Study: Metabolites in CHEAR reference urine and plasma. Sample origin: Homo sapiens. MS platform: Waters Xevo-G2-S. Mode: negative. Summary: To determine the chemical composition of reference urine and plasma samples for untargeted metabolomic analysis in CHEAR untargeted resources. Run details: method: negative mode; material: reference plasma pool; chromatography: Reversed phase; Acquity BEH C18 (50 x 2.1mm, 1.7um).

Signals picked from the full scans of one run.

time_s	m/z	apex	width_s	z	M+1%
214	615.948	4.1e3	6	-	-
214	757.037	4.1e3	4	-	-
214	627.869	3.7e3	9	-	-
214	703.022	3.6e3	6	-	-
214	584.914	3.1e3	5	-	-
215	1025.034	1.2e4	6	-	-
215	1004.086	1.0e4	9	-	-
215	479.974	8.8e3	9	-	-
215	401.953	4.9e3	9	-	-
215	994.866	4.6e3	4	-	-
215	579.995	4.0e3	6	-	-
215	1146.992	2.0e3	11	-	-
216	1047.049	7.0e3	7	-	-
216	1123.044	6.5e3	7	-	-
216	1078.941	5.9e3	8	1	44
216	1075.969	5.0e3	6	-	-
216	925.005	4.0e3	7	-	-
216	1146.956	3.0e3	6	-	-
216	713.990	2.9e3	6	-	-
216	677.979	2.5e3	7	-	-
217	972.882	1.2e4	6	-	-
217	1025.071	1.1e4	6	-	-
217	712.964	8.5e3	8	-	-
217	853.925	7.5e3	5	-	-
217	828.925	7.2e3	5	-	-
217	1123.005	6.0e3	4	-	-
217	806.978	5.8e3	7	-	-
217	623.006	5.4e3	8	-	-
217	461.956	5.2e3	8	-	-
217	920.928	4.3e3	6	-	-
217	1101.015	3.8e3	20	-	-
217	903.022	2.9e3	6	-	-
217	271.973	2.7e3	4	-	-
217	1173.915	2.0e3	6	-	-
218	343.891	9.0e3	8	-	-
218	1101.056	8.3e3	8	-	-
218	709.976	4.4e3	9	-	-
218	757.048	4.3e3	5	-	-
218	1173.950	4.2e3	5	-	-
218	1176.909	3.7e3	7	-	-
218	345.956	3.5e3	8	-	-
218	623.014	3.3e3	14	-	-
218	1027.013	3.3e3	8	-	-
218	1102.042	2.6e3	5	-	-
218	1001.046	2.0e3	12	-	-
219	906.944	1.4e4	7	-	-
219	806.940	6.0e3	9	-	-
219	1177.951	4.1e3	9	-	-
219	1004.050	3.8e3	18	1	98
219	810.932	3.2e3	14	-	-
219	682.008	3.2e3	18	-	-
219	638.098	2.5e3	25	-	-
220	390.051	6.4e3	10	-	-
220	1152.971	5.8e3	5	-	-
220	1152.014	3.0e3	10	-	-
220	701.029	2.8e3	6	-	-
220	1199.032	2.0e3	9	-	-
221	1155.966	8.5e3	7	-	-
221	1054.006	5.0e3	13	-	-
221	207.014	2.9e3	8	-	-
222	1181.069	1.4e4	5	-	-
222	146.046	1.1e4	4	-	-
222	1057.993	6.4e3	12	1	27
222	1031.967	4.8e3	4	1	86
222	1169.901	2.7e3	31	-	-
223	1056.947	5.5e3	8	1	72
223	1079.048	3.5e3	7	-	-
223	688.811	3.1e3	5	-	-
223	634.095	3.0e3	8	-	-
223	981.048	2.7e3	10	-	-
224	906.930	1.4e4	11	1	31
224	710.906	3.6e3	8	-	-
224	981.119	3.5e3	28	-	-
224	1057.946	2.4e3	8	-	-
225	688.880	1.1e4	7	-	-
225	1053.985	1.1e4	18	-	-
225	302.021	1.0e4	13	-	-
225	809.938	8.3e3	8	-	-
225	1155.986	6.4e3	11	-	-
225	231.956	4.6e3	17	-	-
225	558.011	4.5e3	14	-	-
225	907.948	3.3e3	16	-	-
225	1077.921	2.8e3	6	-	-
225	244.964	2.5e3	18	-	-
225	782.983	2.5e3	7	-	-
226	1154.926	1.1e4	14	1	40
226	1005.063	9.1e3	4	1	38
226	1077.971	8.4e3	6	-	-
226	789.978	7.0e3	6	-	-
226	688.859	6.9e3	8	-	-
226	1103.037	6.0e3	16	-	-
226	343.861	5.8e3	6	-	-
226	186.957	3.8e3	18	-	-
226	1025.045	2.7e3	8	-	-
226	558.989	2.2e3	18	-	-
227	271.973	4.2e3	6	-	-
227	343.811	2.9e3	9	-	-
227	686.907	2.9e3	10	-	-
227	701.998	2.8e3	19	-	-
227	1153.016	2.7e3	11	-	-
